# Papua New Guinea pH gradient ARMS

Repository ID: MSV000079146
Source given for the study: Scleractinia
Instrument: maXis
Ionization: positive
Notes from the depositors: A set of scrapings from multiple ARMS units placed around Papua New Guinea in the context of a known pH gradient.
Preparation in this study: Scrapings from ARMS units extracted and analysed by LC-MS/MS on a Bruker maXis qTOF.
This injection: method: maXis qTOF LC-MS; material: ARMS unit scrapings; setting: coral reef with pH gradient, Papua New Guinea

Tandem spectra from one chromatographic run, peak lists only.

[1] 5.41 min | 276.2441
| m/z | rel. int. |
|---|---|
| 276.242 | 100 |
| 190.133 | 21 |
| 235.224 | 7 |
| 234.220 | 6 |
| 191.139 | 5 |
| 192.144 | 5 |
| 150.101 | 5 |
| 176.118 | 4 |
| 162.101 | 4 |
| 204.148 | 3 |
| 122.095 | 3 |
| 192.175 | 3 |
| 121.101 | 3 |
| 148.111 | 3 |
| 136.085 | 3 |
| 119.087 | 2 |
| 170.958 | 2 |
| 194.160 | 2 |
| 154.150 | 2 |
| 218.161 | 2 |
| 118.921 | 2 |
| 188.911 | 2 |

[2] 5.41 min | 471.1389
| m/z | rel. int. |
|---|---|
| 471.138 | 100 |
| 338.152 | 14 |
| 283.044 | 11 |
| 243.141 | 11 |
| 142.012 | 10 |
| 215.145 | 10 |
| 302.963 | 9 |
| 392.701 | 9 |
| 249.183 | 9 |
| 261.151 | 9 |
| 454.087 | 9 |
| 265.109 | 9 |
| 127.076 | 9 |
| 469.250 | 9 |
| 113.058 | 8 |
| 133.065 | 8 |
| 299.124 | 8 |
| 211.112 | 8 |
| 229.096 | 8 |
| 316.065 | 8 |
| 331.238 | 8 |
| 376.264 | 8 |

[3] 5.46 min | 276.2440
| m/z | rel. int. |
|---|---|
| 234.221 | 100 |
| 276.242 | 34 |
| 133.100 | 21 |
| 235.224 | 19 |
| 192.175 | 16 |
| 147.116 | 10 |
| 151.104 | 8 |
| 105.070 | 8 |
| 259.222 | 8 |
| 149.123 | 7 |
| 190.159 | 5 |
| 206.197 | 5 |
| 91.055 | 5 |
| 214.923 | 5 |
| 119.085 | 5 |
| 163.105 | 5 |
| 107.083 | 5 |
| 162.083 | 5 |
| 194.940 | 5 |
| 130.077 | 4 |
| 177.019 | 4 |
| 183.186 | 4 |

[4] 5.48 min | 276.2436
| m/z | rel. int. |
|---|---|
| 234.220 | 100 |
| 276.242 | 19 |
| 235.225 | 16 |
| 192.173 | 11 |
| 133.100 | 10 |
| 150.126 | 9 |
| 149.121 | 8 |
| 147.115 | 7 |
| 217.192 | 5 |
| 91.054 | 5 |
| 108.085 | 5 |
| 119.085 | 4 |
| 236.230 | 4 |
| 122.096 | 3 |

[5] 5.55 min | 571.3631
| m/z | rel. int. |
|---|---|
| 571.358 | 100 |
| 511.340 | 16 |
| 251.091 | 14 |
| 350.889 | 14 |
| 158.957 | 12 |
| 161.013 | 12 |
| 341.127 | 12 |
| 290.157 | 12 |
| 387.987 | 12 |
| 257.016 | 12 |
| 418.185 | 11 |
| 158.994 | 11 |
| 275.046 | 11 |
| 455.157 | 11 |
| 271.119 | 11 |
| 458.863 | 11 |
| 509.276 | 10 |
| 112.990 | 10 |
| 209.004 | 10 |
| 199.030 | 10 |
| 195.019 | 10 |
| 293.059 | 10 |

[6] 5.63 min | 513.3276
| m/z | rel. int. |
|---|---|
| 258.278 | 100 |
| 400.206 | 98 |
| 427.207 | 98 |
| 214.058 | 95 |
| 365.164 | 95 |
| 269.150 | 93 |
| 287.944 | 93 |
| 496.267 | 93 |
| 511.298 | 93 |
| 374.980 | 92 |
| 455.017 | 92 |
| 330.116 | 90 |
| 215.137 | 86 |
| 333.913 | 86 |
| 300.906 | 85 |
| 205.158 | 80 |
| 334.910 | 78 |
| 260.040 | 76 |
| 161.094 | 75 |
| 419.183 | 75 |
| 317.202 | 73 |
| 453.257 | 73 |

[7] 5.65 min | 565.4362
| m/z | rel. int. |
|---|---|
| 114.128 | 100 |
| 311.230 | 36 |
| 100.113 | 29 |
| 382.304 | 22 |
| 255.206 | 18 |
| 115.129 | 17 |
| 383.302 | 14 |
| 379.069 | 11 |
| 184.129 | 10 |
| 256.222 | 10 |
| 241.189 | 9 |
| 265.177 | 9 |
| 261.043 | 9 |
| 150.120 | 9 |
| 294.864 | 9 |
| 297.161 | 9 |
| 295.127 | 9 |
| 304.021 | 9 |
| 280.192 | 9 |
| 300.040 | 9 |
| 474.850 | 9 |
| 123.116 | 8 |

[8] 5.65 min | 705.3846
| m/z | rel. int. |
|---|---|
| 705.382 | 100 |
| 637.357 | 60 |
| 437.184 | 20 |
| 614.124 | 20 |
| 137.043 | 17 |
| 164.147 | 16 |
| 330.991 | 15 |
| 346.085 | 14 |
| 506.996 | 14 |
| 108.048 | 14 |
| 226.952 | 14 |
| 151.072 | 13 |
| 431.859 | 13 |
| 527.358 | 13 |
| 200.045 | 12 |
| 207.072 | 12 |
| 501.245 | 12 |
| 520.852 | 12 |
| 613.793 | 12 |
| 362.177 | 11 |
| 486.838 | 11 |
| 340.190 | 11 |

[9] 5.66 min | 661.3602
| m/z | rel. int. |
|---|---|
| 661.363 | 100 |
| 438.194 | 23 |
| 295.127 | 22 |
| 473.875 | 17 |
| 265.122 | 16 |
| 396.944 | 14 |
| 563.292 | 14 |
| 437.198 | 13 |
| 657.363 | 13 |
| 658.338 | 13 |
| 354.896 | 13 |
| 227.142 | 13 |
| 637.141 | 13 |
| 483.065 | 12 |
| 659.419 | 12 |
| 261.158 | 12 |
| 226.949 | 11 |
| 107.964 | 11 |
| 149.137 | 11 |
| 303.133 | 11 |
| 367.236 | 11 |
| 548.293 | 11 |

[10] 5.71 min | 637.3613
| m/z | rel. int. |
|---|---|
| 365.104 | 100 |
| 637.356 | 67 |
| 366.114 | 20 |
| 103.054 | 12 |
| 362.943 | 11 |
| 288.922 | 11 |
| 226.952 | 11 |
| 116.050 | 10 |
| 331.187 | 10 |
| 372.879 | 9 |
| 149.132 | 9 |
| 503.239 | 9 |
| 366.912 | 9 |
| 571.389 | 9 |
| 338.265 | 9 |
| 227.175 | 9 |
| 258.156 | 9 |
| 350.225 | 8 |
| 367.113 | 8 |
| 493.770 | 8 |
| 261.029 | 8 |
| 309.147 | 8 |

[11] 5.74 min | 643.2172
| m/z | rel. int. |
|---|---|
| 643.212 | 100 |
| 311.158 | 6 |
| 402.901 | 5 |
| 218.033 | 5 |
| 255.130 | 5 |
| 453.214 | 5 |
| 234.151 | 5 |
| 414.189 | 5 |
| 629.467 | 5 |
| 288.920 | 5 |
| 353.196 | 5 |
| 309.143 | 5 |
| 338.144 | 5 |
| 550.811 | 5 |
| 175.953 | 4 |
| 304.882 | 4 |
| 463.178 | 4 |
| 489.766 | 4 |
| 414.237 | 4 |
| 417.200 | 4 |
| 551.821 | 4 |
| 107.970 | 4 |

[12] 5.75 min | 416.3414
| m/z | rel. int. |
|---|---|
| 310.308 | 100 |
| 356.312 | 48 |
| 311.311 | 22 |
| 398.262 | 17 |
| 177.003 | 13 |
| 219.983 | 10 |
| 357.317 | 10 |
| 223.072 | 10 |
| 138.124 | 10 |
| 264.257 | 9 |
| 163.019 | 9 |
| 371.055 | 9 |
| 414.322 | 9 |
| 202.883 | 8 |
| 211.063 | 8 |
| 223.173 | 8 |
| 379.196 | 8 |
| 339.225 | 8 |
| 356.236 | 8 |
| 400.201 | 7 |
| 207.100 | 7 |
| 232.898 | 7 |

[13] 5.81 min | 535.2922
| m/z | rel. int. |
|---|---|
| 535.288 | 100 |
| 533.350 | 14 |
| 533.239 | 13 |
| 262.913 | 13 |
| 194.932 | 9 |
| 343.187 | 8 |
| 173.076 | 8 |
| 438.335 | 8 |
| 188.121 | 8 |
| 355.271 | 7 |
| 303.150 | 7 |
| 354.854 | 7 |
| 446.927 | 7 |
| 261.170 | 7 |
| 279.951 | 7 |
| 379.304 | 7 |
| 356.322 | 7 |
| 365.000 | 7 |
| 533.389 | 7 |
| 192.939 | 7 |
| 249.163 | 7 |
| 294.071 | 6 |

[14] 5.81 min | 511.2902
| m/z | rel. int. |
|---|---|
| 511.285 | 100 |
| 107.966 | 15 |
| 426.219 | 11 |
| 157.100 | 11 |
| 163.110 | 11 |
| 123.114 | 8 |
| 264.125 | 8 |
| 308.185 | 8 |
| 319.243 | 8 |
| 259.071 | 7 |
| 318.745 | 7 |
| 219.060 | 7 |
| 329.085 | 7 |
| 350.239 | 7 |
| 469.327 | 7 |
| 135.005 | 6 |
| 135.115 | 6 |
| 185.127 | 6 |
| 382.205 | 6 |
| 509.196 | 6 |
| 509.346 | 6 |
| 223.140 | 6 |

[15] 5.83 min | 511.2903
| m/z | rel. int. |
|---|---|
| 511.285 | 100 |
| 173.096 | 13 |
| 236.016 | 12 |
| 276.930 | 12 |
| 300.198 | 12 |
| 425.160 | 11 |
| 220.928 | 11 |
| 119.086 | 11 |
| 208.067 | 11 |
| 445.258 | 10 |
| 453.307 | 10 |
| 157.100 | 10 |
| 344.912 | 10 |
| 380.197 | 9 |
| 426.277 | 9 |
| 425.304 | 9 |
| 171.109 | 9 |
| 509.213 | 9 |
| 439.273 | 9 |
| 356.912 | 8 |
| 333.796 | 8 |
| 441.278 | 8 |

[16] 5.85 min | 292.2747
| m/z | rel. int. |
|---|---|
| 292.273 | 100 |
| 131.089 | 12 |
| 237.041 | 12 |
| 244.007 | 11 |
| 208.196 | 11 |
| 136.006 | 11 |
| 187.028 | 11 |
| 239.040 | 11 |
| 91.055 | 10 |
| 129.017 | 10 |
| 121.096 | 10 |
| 107.084 | 10 |
| 250.246 | 10 |
| 242.989 | 9 |
| 163.103 | 9 |
| 101.059 | 8 |
| 251.251 | 7 |
| 289.790 | 7 |
| 159.114 | 6 |
| 231.958 | 6 |
| 149.059 | 6 |
| 115.964 | 5 |

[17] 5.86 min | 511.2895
| m/z | rel. int. |
|---|---|
| 511.285 | 100 |
| 158.962 | 16 |
| 147.119 | 14 |
| 185.098 | 14 |
| 471.279 | 14 |
| 509.342 | 14 |
| 304.142 | 14 |
| 222.137 | 14 |
| 219.098 | 13 |
| 157.972 | 13 |
| 171.111 | 13 |
| 470.113 | 13 |
| 414.837 | 12 |
| 422.796 | 12 |
| 399.171 | 12 |
| 423.840 | 12 |
| 374.121 | 12 |
| 473.311 | 12 |
| 320.239 | 11 |
| 414.092 | 11 |
| 327.885 | 11 |
| 426.240 | 11 |

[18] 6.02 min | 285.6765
| m/z | rel. int. |
|---|---|
| 247.153 | 100 |
| 238.150 | 93 |
| 256.156 | 66 |
| 127.006 | 61 |
| 116.119 | 49 |
| 238.214 | 40 |
| 216.128 | 40 |
| 208.137 | 39 |
| 226.131 | 39 |
| 192.094 | 38 |
| 187.094 | 36 |
| 248.143 | 35 |
| 218.128 | 35 |
| 205.116 | 34 |
| 217.121 | 33 |
| 237.137 | 33 |
| 188.092 | 33 |
| 204.111 | 33 |
| 239.155 | 33 |
| 112.990 | 31 |
| 212.118 | 31 |
| 231.168 | 31 |

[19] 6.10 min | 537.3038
| m/z | rel. int. |
|---|---|
| 471.301 | 100 |
| 499.332 | 90 |
| 248.197 | 89 |
| 263.091 | 89 |
| 282.114 | 89 |
| 177.128 | 87 |
| 380.062 | 86 |
| 262.918 | 79 |
| 275.121 | 79 |
| 285.235 | 79 |
| 402.926 | 79 |
| 159.120 | 78 |
| 242.158 | 78 |
| 349.195 | 78 |
| 371.190 | 78 |
| 512.925 | 76 |
| 145.103 | 75 |
| 354.874 | 75 |
| 235.084 | 73 |
| 288.194 | 73 |
| 289.184 | 73 |
| 375.258 | 73 |

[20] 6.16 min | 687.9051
| m/z | rel. int. |
|---|---|
| 575.368 | 100 |
| 576.377 | 29 |
| 577.372 | 18 |
| 478.323 | 14 |
| 279.167 | 10 |
| 470.196 | 9 |
| 558.336 | 9 |
| 452.885 | 9 |
| 528.859 | 9 |
| 324.120 | 8 |
| 183.170 | 8 |
| 223.046 | 7 |
| 374.257 | 7 |
| 419.261 | 7 |
| 153.090 | 7 |
| 315.185 | 7 |
| 525.304 | 7 |
| 261.123 | 7 |
| 268.194 | 7 |
| 479.334 | 7 |
| 523.275 | 7 |
| 486.861 | 7 |

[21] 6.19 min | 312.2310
| m/z | rel. int. |
|---|---|
| 98.984 | 100 |
| 245.122 | 14 |
| 298.828 | 13 |
| 149.059 | 12 |
| 133.102 | 11 |
| 214.070 | 11 |
| 198.935 | 10 |
| 252.123 | 10 |
| 279.154 | 10 |
| 167.028 | 10 |
| 189.914 | 10 |
| 158.889 | 9 |
| 169.116 | 9 |
| 141.066 | 9 |
| 211.006 | 9 |
| 183.060 | 9 |
| 167.103 | 9 |
| 301.684 | 9 |
| 282.114 | 8 |
| 271.270 | 7 |
| 293.247 | 7 |
| 128.058 | 7 |

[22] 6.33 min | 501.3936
| m/z | rel. int. |
|---|---|
| 501.391 | 100 |
| 499.374 | 11 |
| 363.185 | 7 |
| 498.353 | 7 |
| 137.136 | 5 |
| 270.169 | 5 |
| 270.908 | 5 |
| 235.120 | 5 |
| 367.197 | 5 |
| 157.100 | 5 |
| 289.142 | 4 |
| 95.086 | 4 |
| 323.159 | 4 |
| 226.956 | 4 |
| 337.274 | 4 |
| 306.204 | 4 |
| 475.218 | 4 |
| 265.177 | 4 |
| 263.181 | 4 |
| 339.206 | 4 |
| 484.268 | 4 |
| 179.103 | 4 |

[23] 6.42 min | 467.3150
| m/z | rel. int. |
|---|---|
| 467.311 | 100 |
| 449.307 | 10 |
| 450.302 | 7 |
| 375.077 | 7 |
| 211.153 | 6 |
| 407.297 | 6 |
| 233.139 | 6 |
| 381.293 | 6 |
| 409.352 | 6 |
| 465.301 | 6 |
| 341.090 | 6 |
| 217.015 | 6 |
| 316.143 | 6 |
| 273.161 | 6 |
| 194.929 | 5 |
| 221.936 | 5 |
| 289.151 | 5 |
| 364.256 | 5 |
| 369.142 | 5 |
| 397.214 | 5 |
| 237.139 | 5 |
| 188.143 | 5 |

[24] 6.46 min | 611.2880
| m/z | rel. int. |
|---|---|
| 611.288 | 100 |
| 538.253 | 16 |
| 567.294 | 16 |
| 568.297 | 9 |
| 465.221 | 7 |
| 552.267 | 6 |
| 539.250 | 6 |
| 392.886 | 5 |
| 150.025 | 4 |
| 498.149 | 4 |
| 537.248 | 4 |
| 286.146 | 4 |
| 177.043 | 4 |
| 594.321 | 4 |
| 170.999 | 4 |
| 565.290 | 4 |
| 566.283 | 4 |
| 137.062 | 4 |
| 226.953 | 4 |
| 336.923 | 4 |
| 495.252 | 4 |
| 414.987 | 4 |

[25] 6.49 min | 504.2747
| m/z | rel. int. |
|---|---|
| 504.269 | 100 |
| 501.393 | 21 |
| 423.902 | 19 |
| 268.171 | 18 |
| 122.096 | 17 |
| 411.218 | 16 |
| 467.309 | 16 |
| 407.316 | 15 |
| 305.908 | 14 |
| 373.740 | 14 |
| 456.223 | 14 |
| 162.070 | 14 |
| 303.154 | 14 |
| 308.102 | 14 |
| 233.157 | 13 |
| 386.858 | 13 |
| 331.169 | 13 |
| 378.283 | 13 |
| 205.201 | 12 |
| 216.063 | 12 |
| 491.213 | 12 |
| 366.876 | 11 |

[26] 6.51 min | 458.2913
| m/z | rel. int. |
|---|---|
| 458.286 | 100 |
| 311.227 | 43 |
| 398.268 | 32 |
| 188.068 | 27 |
| 439.358 | 22 |
| 312.216 | 20 |
| 209.151 | 19 |
| 189.162 | 18 |
| 191.178 | 17 |
| 205.149 | 17 |
| 257.191 | 17 |
| 116.070 | 17 |
| 119.087 | 16 |
| 147.111 | 16 |
| 456.301 | 16 |
| 225.104 | 16 |
| 228.130 | 16 |
| 308.919 | 15 |
| 293.205 | 15 |
| 310.240 | 15 |
| 373.021 | 14 |
| 442.236 | 14 |

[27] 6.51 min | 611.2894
| m/z | rel. int. |
|---|---|
| 611.288 | 100 |
| 380.042 | 27 |
| 478.557 | 26 |
| 519.281 | 23 |
| 512.257 | 21 |
| 362.188 | 20 |
| 292.895 | 19 |
| 553.304 | 19 |
| 539.263 | 18 |
| 372.906 | 18 |
| 568.315 | 17 |
| 549.319 | 17 |
| 565.339 | 17 |
| 246.926 | 17 |
| 200.944 | 16 |
| 434.195 | 16 |
| 538.272 | 16 |
| 568.280 | 16 |
| 343.254 | 16 |
| 377.234 | 16 |
| 542.288 | 16 |
| 273.013 | 15 |

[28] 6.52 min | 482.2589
| m/z | rel. int. |
|---|---|
| 482.253 | 100 |
| 480.269 | 58 |
| 480.317 | 36 |
| 187.066 | 31 |
| 480.191 | 27 |
| 348.670 | 26 |
| 162.065 | 23 |
| 278.914 | 22 |
| 173.085 | 22 |
| 297.237 | 22 |
| 305.915 | 21 |
| 462.273 | 21 |
| 263.132 | 21 |
| 324.047 | 21 |
| 217.117 | 20 |
| 223.150 | 20 |
| 376.278 | 19 |
| 271.135 | 19 |
| 460.198 | 18 |
| 252.050 | 17 |
| 416.294 | 17 |
| 439.941 | 17 |

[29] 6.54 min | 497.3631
| m/z | rel. int. |
|---|---|
| 497.363 | 100 |
| 192.136 | 8 |
| 231.064 | 8 |
| 435.286 | 7 |
| 436.204 | 7 |
| 259.164 | 7 |
| 454.308 | 7 |
| 144.959 | 7 |
| 262.252 | 7 |
| 493.297 | 7 |
| 286.301 | 7 |
| 423.226 | 7 |
| 479.166 | 7 |
| 223.123 | 6 |
| 495.252 | 6 |
| 388.249 | 6 |
| 259.049 | 6 |
| 381.174 | 6 |
| 166.124 | 6 |
| 249.183 | 6 |
| 408.228 | 6 |
| 434.203 | 6 |

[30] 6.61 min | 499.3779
| m/z | rel. int. |
|---|---|
| 499.374 | 100 |
| 236.147 | 83 |
| 497.357 | 24 |
| 455.309 | 17 |
| 483.379 | 12 |
| 350.892 | 11 |
| 300.164 | 10 |
| 209.012 | 10 |
| 456.312 | 10 |
| 162.111 | 9 |
| 220.931 | 9 |
| 317.216 | 9 |
| 388.260 | 9 |
| 317.911 | 9 |
| 363.230 | 8 |
| 365.198 | 8 |
| 144.176 | 8 |
| 227.145 | 8 |
| 264.222 | 8 |
| 369.091 | 8 |
| 212.050 | 7 |
| 439.403 | 7 |

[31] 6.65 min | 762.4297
| m/z | rel. int. |
|---|---|
| 723.412 | 100 |
| 724.423 | 72 |
| 226.945 | 62 |
| 427.284 | 45 |
| 725.433 | 43 |
| 626.371 | 31 |
| 420.230 | 23 |
| 421.210 | 23 |
| 422.248 | 23 |
| 628.388 | 22 |
| 132.987 | 21 |
| 362.211 | 20 |
| 429.246 | 20 |
| 678.793 | 20 |
| 762.432 | 20 |
| 299.155 | 20 |
| 174.949 | 19 |
| 427.249 | 19 |
| 745.046 | 19 |
| 648.814 | 18 |
| 665.389 | 18 |
| 726.415 | 18 |

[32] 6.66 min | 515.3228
| m/z | rel. int. |
|---|---|
| 515.318 | 100 |
| 453.300 | 21 |
| 454.300 | 10 |
| 449.283 | 6 |
| 235.136 | 5 |
| 513.349 | 5 |
| 163.157 | 5 |
| 252.142 | 5 |
| 337.062 | 5 |
| 241.079 | 5 |
| 184.106 | 5 |
| 158.964 | 4 |
| 474.256 | 4 |
| 292.164 | 4 |
| 333.080 | 4 |
| 455.324 | 4 |
| 317.202 | 4 |
| 283.205 | 4 |
| 417.257 | 4 |
| 491.235 | 4 |
| 330.923 | 4 |
| 95.057 | 4 |

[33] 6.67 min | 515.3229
| m/z | rel. int. |
|---|---|
| 515.319 | 100 |
| 453.297 | 22 |
| 107.966 | 10 |
| 513.348 | 8 |
| 252.144 | 7 |
| 283.097 | 7 |
| 313.115 | 7 |
| 316.872 | 7 |
| 173.095 | 6 |
| 174.081 | 6 |
| 309.189 | 6 |
| 205.046 | 6 |
| 226.947 | 6 |
| 162.925 | 6 |
| 203.110 | 6 |
| 295.212 | 6 |
| 153.090 | 5 |
| 423.271 | 5 |
| 259.017 | 5 |
| 271.889 | 5 |
| 106.949 | 5 |
| 405.919 | 5 |

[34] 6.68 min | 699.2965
| m/z | rel. int. |
|---|---|
| 361.140 | 100 |
| 362.141 | 31 |
| 550.209 | 19 |
| 173.132 | 18 |
| 333.970 | 18 |
| 368.915 | 18 |
| 328.173 | 17 |
| 271.138 | 16 |
| 356.916 | 16 |
| 365.141 | 16 |
| 283.225 | 16 |
| 358.109 | 16 |
| 387.030 | 15 |
| 426.179 | 15 |
| 288.923 | 15 |
| 471.214 | 15 |
| 386.091 | 15 |
| 363.139 | 15 |
| 438.289 | 14 |
| 548.819 | 14 |
| 363.185 | 13 |
| 459.237 | 13 |

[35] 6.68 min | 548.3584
| m/z | rel. int. |
|---|---|
| 548.353 | 100 |
| 428.271 | 67 |
| 516.334 | 62 |
| 429.280 | 32 |
| 517.325 | 24 |
| 163.108 | 19 |
| 294.887 | 19 |
| 458.210 | 18 |
| 277.138 | 18 |
| 293.198 | 18 |
| 217.164 | 17 |
| 162.915 | 17 |
| 489.243 | 16 |
| 546.354 | 16 |
| 430.280 | 15 |
| 488.253 | 15 |
| 490.215 | 15 |
| 135.005 | 15 |
| 321.159 | 15 |
| 454.300 | 15 |
| 162.945 | 15 |
| 236.147 | 15 |

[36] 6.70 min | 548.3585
| m/z | rel. int. |
|---|---|
| 548.354 | 100 |
| 516.326 | 46 |
| 490.265 | 31 |
| 428.274 | 20 |
| 546.344 | 19 |
| 400.062 | 16 |
| 236.145 | 13 |
| 300.898 | 13 |
| 343.195 | 12 |
| 267.122 | 12 |
| 291.241 | 12 |
| 415.287 | 12 |
| 363.192 | 12 |
| 417.179 | 12 |
| 461.282 | 12 |
| 488.247 | 12 |
| 284.220 | 11 |
| 432.279 | 11 |
| 545.368 | 11 |
| 535.228 | 11 |
| 482.185 | 11 |
| 528.344 | 11 |

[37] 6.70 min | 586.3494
| m/z | rel. int. |
|---|---|
| 586.351 | 100 |
| 226.948 | 22 |
| 442.926 | 16 |
| 268.943 | 15 |
| 339.191 | 15 |
| 243.945 | 15 |
| 525.316 | 14 |
| 425.221 | 13 |
| 461.145 | 13 |
| 201.152 | 13 |
| 322.193 | 13 |
| 429.230 | 13 |
| 516.315 | 13 |
| 303.105 | 12 |
| 429.096 | 12 |
| 542.273 | 12 |
| 458.307 | 12 |
| 453.048 | 11 |
| 313.113 | 11 |
| 457.332 | 11 |
| 539.089 | 11 |
| 381.171 | 11 |

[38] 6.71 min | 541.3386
| m/z | rel. int. |
|---|---|
| 541.335 | 100 |
| 332.205 | 8 |
| 203.050 | 7 |
| 474.255 | 7 |
| 384.137 | 7 |
| 224.149 | 7 |
| 241.115 | 7 |
| 300.909 | 7 |
| 271.239 | 7 |
| 395.481 | 7 |
| 451.486 | 7 |
| 200.949 | 6 |
| 239.135 | 6 |
| 277.214 | 6 |
| 461.000 | 6 |
| 144.102 | 6 |
| 297.236 | 6 |
| 440.408 | 6 |
| 192.058 | 6 |
| 223.084 | 6 |
| 502.992 | 6 |
| 158.972 | 6 |

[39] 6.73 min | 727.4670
| m/z | rel. int. |
|---|---|
| 727.465 | 100 |
| 724.543 | 30 |
| 591.545 | 17 |
| 456.309 | 17 |
| 483.192 | 17 |
| 283.225 | 16 |
| 416.258 | 16 |
| 355.185 | 16 |
| 475.041 | 16 |
| 226.952 | 15 |
| 291.137 | 15 |
| 564.129 | 15 |
| 373.248 | 15 |
| 400.238 | 15 |
| 594.836 | 15 |
| 307.090 | 14 |
| 249.161 | 13 |
| 388.200 | 13 |
| 383.211 | 13 |
| 445.196 | 13 |
| 242.924 | 13 |
| 725.272 | 13 |

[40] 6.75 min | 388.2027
| m/z | rel. int. |
|---|---|
| 388.200 | 100 |
| 231.070 | 16 |
| 239.012 | 16 |
| 107.082 | 15 |
| 229.042 | 14 |
| 149.015 | 14 |
| 151.053 | 14 |
| 159.115 | 13 |
| 249.060 | 12 |
| 187.004 | 12 |
| 220.940 | 12 |
| 135.114 | 12 |
| 146.104 | 12 |
| 240.143 | 12 |
| 309.112 | 11 |
| 319.218 | 11 |
| 145.100 | 11 |
| 256.123 | 11 |
| 147.080 | 11 |
| 188.927 | 11 |
| 221.085 | 11 |
| 91.053 | 10 |

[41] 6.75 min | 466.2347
| m/z | rel. int. |
|---|---|
| 466.236 | 100 |
| 464.217 | 23 |
| 378.216 | 22 |
| 203.045 | 16 |
| 263.136 | 16 |
| 110.064 | 15 |
| 183.113 | 14 |
| 353.787 | 14 |
| 217.082 | 13 |
| 112.053 | 13 |
| 370.241 | 13 |
| 385.294 | 13 |
| 449.305 | 13 |
| 292.306 | 12 |
| 262.156 | 12 |
| 190.921 | 11 |
| 219.069 | 11 |
| 275.164 | 11 |
| 401.154 | 11 |
| 431.260 | 11 |
| 155.083 | 11 |
| 453.286 | 11 |

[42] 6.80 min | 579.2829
| m/z | rel. int. |
|---|---|
| 309.116 | 100 |
| 327.121 | 63 |
| 315.128 | 30 |
| 497.363 | 28 |
| 311.121 | 27 |
| 310.118 | 21 |
| 301.138 | 19 |
| 116.989 | 17 |
| 431.293 | 17 |
| 125.058 | 16 |
| 329.155 | 15 |
| 347.174 | 15 |
| 329.130 | 14 |
| 149.090 | 13 |
| 393.151 | 13 |
| 282.158 | 13 |
| 328.154 | 13 |
| 293.049 | 12 |
| 294.218 | 12 |
| 294.143 | 12 |
| 356.225 | 12 |
| 350.140 | 12 |

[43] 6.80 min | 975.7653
| m/z | rel. int. |
|---|---|
| 499.374 | 100 |
| 500.380 | 50 |
| 501.383 | 21 |
| 511.321 | 17 |
| 242.921 | 15 |
| 626.232 | 14 |
| 524.055 | 14 |
| 555.357 | 14 |
| 607.273 | 14 |
| 497.417 | 14 |
| 621.177 | 14 |
| 498.367 | 13 |
| 577.811 | 13 |
| 892.396 | 13 |
| 362.926 | 12 |
| 315.127 | 12 |
| 516.998 | 12 |
| 847.402 | 12 |
| 158.961 | 11 |
| 501.281 | 11 |
| 226.942 | 11 |
| 313.114 | 11 |

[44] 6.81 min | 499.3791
| m/z | rel. int. |
|---|---|
| 499.376 | 100 |
| 497.358 | 13 |
| 308.891 | 4 |
| 236.912 | 3 |
| 272.289 | 3 |
| 271.321 | 3 |
| 135.123 | 3 |
| 301.137 | 3 |
| 315.152 | 3 |
| 162.139 | 3 |
| 496.733 | 3 |
| 217.149 | 3 |
| 279.033 | 3 |
| 235.090 | 3 |
| 479.350 | 3 |
| 270.332 | 3 |
| 481.386 | 3 |
| 365.171 | 2 |
| 158.964 | 2 |
| 194.044 | 2 |
| 238.093 | 2 |
| 220.086 | 2 |

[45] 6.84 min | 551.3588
| m/z | rel. int. |
|---|---|
| 551.355 | 100 |
| 419.120 | 13 |
| 254.910 | 13 |
| 483.908 | 13 |
| 414.128 | 12 |
| 495.357 | 12 |
| 449.188 | 12 |
| 262.912 | 11 |
| 327.225 | 11 |
| 329.230 | 11 |
| 167.102 | 10 |
| 147.116 | 10 |
| 504.092 | 10 |
| 474.277 | 10 |
| 483.321 | 10 |
| 369.198 | 10 |
| 483.352 | 10 |
| 493.388 | 10 |
| 549.325 | 10 |
| 255.174 | 9 |
| 269.060 | 9 |
| 443.353 | 9 |

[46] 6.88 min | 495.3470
| m/z | rel. int. |
|---|---|
| 495.346 | 100 |
| 127.075 | 16 |
| 348.260 | 3 |
| 270.189 | 3 |
| 381.202 | 3 |
| 434.200 | 3 |
| 199.008 | 3 |
| 121.920 | 2 |
| 237.103 | 2 |
| 219.877 | 2 |
| 172.126 | 2 |
| 265.178 | 2 |
| 254.211 | 2 |
| 367.206 | 2 |
| 278.137 | 2 |
| 327.241 | 2 |
| 151.070 | 2 |
| 229.048 | 2 |
| 427.309 | 2 |
| 159.117 | 2 |
| 381.236 | 2 |
| 162.903 | 2 |

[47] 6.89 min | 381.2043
| m/z | rel. int. |
|---|---|
| 381.200 | 100 |
| 249.098 | 25 |
| 183.033 | 23 |
| 271.116 | 21 |
| 138.949 | 20 |
| 186.028 | 19 |
| 175.144 | 19 |
| 313.181 | 19 |
| 316.193 | 19 |
| 128.949 | 18 |
| 133.098 | 18 |
| 190.097 | 17 |
| 107.964 | 16 |
| 149.018 | 16 |
| 379.217 | 15 |
| 230.902 | 15 |
| 310.156 | 15 |
| 296.120 | 15 |
| 121.104 | 14 |
| 115.030 | 14 |
| 126.979 | 14 |
| 188.922 | 13 |

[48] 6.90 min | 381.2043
| m/z | rel. int. |
|---|---|
| 381.201 | 100 |
| 313.213 | 14 |
| 357.165 | 14 |
| 321.177 | 13 |
| 209.070 | 13 |
| 316.139 | 13 |
| 111.040 | 12 |
| 179.141 | 12 |
| 149.054 | 11 |
| 173.020 | 11 |
| 263.111 | 11 |
| 208.906 | 11 |
| 249.111 | 10 |
| 231.050 | 10 |
| 309.158 | 10 |
| 194.113 | 10 |
| 223.912 | 10 |
| 367.000 | 10 |
| 116.074 | 10 |
| 186.966 | 10 |
| 325.209 | 10 |
| 274.214 | 9 |

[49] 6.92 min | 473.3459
| m/z | rel. int. |
|---|---|
| 473.345 | 100 |
| 405.203 | 15 |
| 199.154 | 14 |
| 470.787 | 14 |
| 137.057 | 14 |
| 313.132 | 14 |
| 326.935 | 12 |
| 325.202 | 12 |
| 302.164 | 11 |
| 343.118 | 11 |
| 292.906 | 11 |
| 325.260 | 11 |
| 410.137 | 11 |
| 109.060 | 11 |
| 271.171 | 10 |
| 383.114 | 10 |
| 412.284 | 10 |
| 426.377 | 10 |
| 216.192 | 10 |
| 313.252 | 10 |
| 433.292 | 10 |
| 455.281 | 10 |

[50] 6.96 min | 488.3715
| m/z | rel. int. |
|---|---|
| 488.371 | 100 |
| 360.229 | 34 |
| 176.995 | 33 |
| 149.061 | 32 |
| 470.365 | 31 |
| 128.949 | 30 |
| 167.015 | 30 |
| 339.176 | 30 |
| 256.936 | 29 |
| 207.069 | 28 |
| 385.306 | 28 |
| 422.805 | 28 |
| 486.224 | 27 |
| 229.118 | 27 |
| 383.152 | 26 |
| 351.101 | 26 |
| 375.212 | 26 |
| 219.175 | 25 |
| 294.919 | 25 |
| 185.128 | 25 |
| 463.209 | 24 |
| 107.962 | 23 |

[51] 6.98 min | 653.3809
| m/z | rel. int. |
|---|---|
| 593.353 | 100 |
| 653.382 | 32 |
| 594.356 | 18 |
| 167.036 | 17 |
| 399.255 | 16 |
| 95.052 | 15 |
| 359.040 | 15 |
| 252.961 | 15 |
| 380.224 | 15 |
| 433.851 | 14 |
| 568.268 | 14 |
| 243.942 | 14 |
| 315.128 | 13 |
| 446.873 | 13 |
| 615.274 | 13 |
| 558.734 | 12 |
| 446.991 | 12 |
| 515.235 | 12 |
| 334.892 | 12 |
| 325.234 | 12 |
| 355.223 | 11 |
| 311.949 | 11 |

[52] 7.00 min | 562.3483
| m/z | rel. int. |
|---|---|
| 562.344 | 100 |
| 299.210 | 11 |
| 559.289 | 11 |
| 325.245 | 11 |
| 288.919 | 10 |
| 131.037 | 10 |
| 413.821 | 10 |
| 219.069 | 10 |
| 220.935 | 10 |
| 257.214 | 10 |
| 274.151 | 10 |
| 381.167 | 10 |
| 560.273 | 10 |
| 508.328 | 9 |
| 207.066 | 9 |
| 306.967 | 9 |
| 554.302 | 9 |
| 534.360 | 9 |
| 520.175 | 9 |
| 159.969 | 8 |
| 365.856 | 8 |
| 174.074 | 8 |

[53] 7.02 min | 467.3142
| m/z | rel. int. |
|---|---|
| 449.302 | 100 |
| 329.240 | 20 |
| 194.938 | 20 |
| 450.306 | 20 |
| 226.949 | 18 |
| 115.077 | 17 |
| 191.034 | 15 |
| 262.920 | 15 |
| 163.121 | 14 |
| 187.088 | 14 |
| 285.174 | 13 |
| 133.015 | 13 |
| 299.185 | 12 |
| 431.280 | 12 |
| 467.310 | 12 |
| 241.115 | 12 |
| 252.195 | 12 |
| 425.222 | 12 |
| 237.029 | 11 |
| 270.918 | 11 |
| 447.142 | 11 |
| 239.191 | 11 |

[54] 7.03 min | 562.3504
| m/z | rel. int. |
|---|---|
| 562.343 | 100 |
| 297.233 | 22 |
| 288.920 | 21 |
| 135.005 | 17 |
| 425.842 | 16 |
| 341.174 | 15 |
| 171.116 | 15 |
| 226.950 | 14 |
| 543.313 | 14 |
| 305.905 | 13 |
| 199.094 | 13 |
| 177.090 | 13 |
| 497.838 | 13 |
| 525.819 | 13 |
| 267.086 | 12 |
| 516.306 | 12 |
| 533.307 | 12 |
| 336.193 | 12 |
| 509.760 | 12 |
| 450.211 | 12 |
| 232.106 | 11 |
| 277.029 | 11 |

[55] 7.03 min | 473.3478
| m/z | rel. int. |
|---|---|
| 473.343 | 100 |
| 107.087 | 15 |
| 165.121 | 14 |
| 344.132 | 12 |
| 457.299 | 12 |
| 163.149 | 12 |
| 257.153 | 12 |
| 471.136 | 12 |
| 137.097 | 11 |
| 261.232 | 11 |
| 211.136 | 11 |
| 247.924 | 11 |
| 149.127 | 11 |
| 188.916 | 10 |
| 110.108 | 10 |
| 323.234 | 10 |
| 327.218 | 10 |
| 143.103 | 10 |
| 286.237 | 10 |
| 217.152 | 10 |
| 245.190 | 10 |
| 135.111 | 9 |

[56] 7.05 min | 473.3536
| m/z | rel. int. |
|---|---|
| 205.158 | 100 |
| 137.097 | 96 |
| 455.351 | 83 |
| 217.161 | 68 |
| 161.127 | 66 |
| 157.112 | 65 |
| 206.869 | 65 |
| 262.923 | 62 |
| 245.199 | 61 |
| 271.148 | 61 |
| 302.894 | 58 |
| 121.100 | 55 |
| 198.079 | 55 |
| 213.165 | 55 |
| 218.162 | 55 |
| 423.168 | 55 |
| 133.100 | 53 |
| 140.074 | 53 |
| 366.273 | 53 |
| 178.138 | 52 |
| 365.110 | 52 |
| 427.190 | 52 |

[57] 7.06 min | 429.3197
| m/z | rel. int. |
|---|---|
| 429.319 | 100 |
| 147.073 | 13 |
| 192.111 | 11 |
| 370.136 | 10 |
| 135.123 | 10 |
| 295.154 | 10 |
| 133.106 | 9 |
| 137.055 | 9 |
| 151.113 | 9 |
| 194.938 | 9 |
| 237.161 | 9 |
| 267.138 | 9 |
| 368.190 | 9 |
| 109.098 | 8 |
| 328.880 | 8 |
| 359.259 | 8 |
| 148.115 | 8 |
| 158.969 | 8 |
| 198.048 | 7 |
| 309.105 | 7 |
| 335.212 | 7 |
| 337.208 | 7 |

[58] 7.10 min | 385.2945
| m/z | rel. int. |
|---|---|
| 385.292 | 100 |
| 91.055 | 20 |
| 208.881 | 19 |
| 271.323 | 19 |
| 282.112 | 19 |
| 109.102 | 18 |
| 315.147 | 18 |
| 240.974 | 18 |
| 301.187 | 17 |
| 165.056 | 17 |
| 216.198 | 17 |
| 383.364 | 16 |
| 188.914 | 15 |
| 295.166 | 15 |
| 189.004 | 15 |
| 345.209 | 14 |
| 255.220 | 14 |
| 232.926 | 12 |
| 325.225 | 12 |
| 152.879 | 7 |

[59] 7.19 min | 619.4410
| m/z | rel. int. |
|---|---|
| 619.435 | 100 |
| 262.916 | 21 |
| 617.450 | 19 |
| 233.154 | 16 |
| 377.269 | 16 |
| 587.375 | 15 |
| 469.328 | 15 |
| 421.124 | 14 |
| 235.136 | 14 |
| 288.920 | 13 |
| 326.902 | 13 |
| 292.218 | 13 |
| 350.893 | 13 |
| 382.837 | 13 |
| 306.922 | 12 |
| 574.157 | 12 |
| 601.109 | 12 |
| 158.959 | 11 |
| 277.165 | 11 |
| 347.174 | 11 |
| 293.209 | 11 |
| 244.116 | 11 |

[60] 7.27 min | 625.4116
| m/z | rel. int. |
|---|---|
| 347.218 | 100 |
| 348.220 | 29 |
| 623.417 | 19 |
| 226.948 | 17 |
| 259.152 | 15 |
| 305.147 | 15 |
| 175.107 | 15 |
| 279.114 | 15 |
| 285.924 | 14 |
| 423.181 | 14 |
| 236.934 | 13 |
| 301.175 | 13 |
| 349.188 | 13 |
| 368.194 | 13 |
| 522.207 | 13 |
| 261.094 | 13 |
| 288.931 | 12 |
| 200.949 | 12 |
| 282.894 | 12 |
| 317.213 | 12 |
| 311.257 | 11 |
| 621.415 | 11 |

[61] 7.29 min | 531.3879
| m/z | rel. int. |
|---|---|
| 531.386 | 100 |
| 262.932 | 22 |
| 260.932 | 20 |
| 442.260 | 16 |
| 310.881 | 16 |
| 280.911 | 15 |
| 394.255 | 15 |
| 495.338 | 14 |
| 251.159 | 14 |
| 274.919 | 14 |
| 223.084 | 13 |
| 200.954 | 13 |
| 324.893 | 13 |
| 152.059 | 12 |
| 346.202 | 12 |
| 349.260 | 12 |
| 242.917 | 12 |
| 262.910 | 12 |
| 297.185 | 12 |
| 344.900 | 12 |
| 441.185 | 12 |
| 396.130 | 12 |

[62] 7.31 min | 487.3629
| m/z | rel. int. |
|---|---|
| 487.357 | 100 |
| 180.061 | 42 |
| 331.198 | 18 |
| 238.015 | 13 |
| 225.115 | 13 |
| 449.175 | 12 |
| 195.103 | 11 |
| 256.960 | 11 |
| 292.046 | 11 |
| 485.352 | 11 |
| 297.167 | 10 |
| 300.901 | 10 |
| 130.981 | 10 |
| 148.080 | 10 |
| 181.068 | 10 |
| 198.074 | 10 |
| 240.935 | 10 |
| 367.187 | 10 |
| 470.344 | 10 |
| 440.152 | 10 |
| 253.181 | 9 |
| 173.129 | 9 |

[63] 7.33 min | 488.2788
| m/z | rel. int. |
|---|---|
| 180.061 | 100 |
| 331.201 | 32 |
| 158.082 | 15 |
| 134.983 | 14 |
| 181.065 | 13 |
| 367.212 | 12 |
| 158.963 | 11 |
| 292.055 | 11 |
| 164.118 | 9 |
| 450.400 | 9 |
| 114.056 | 9 |
| 310.909 | 8 |
| 260.033 | 8 |
| 198.071 | 8 |
| 297.171 | 8 |
| 467.358 | 8 |
| 107.967 | 6 |
| 159.081 | 6 |
| 282.903 | 6 |
| 284.901 | 6 |
| 332.193 | 6 |
| 218.033 | 6 |
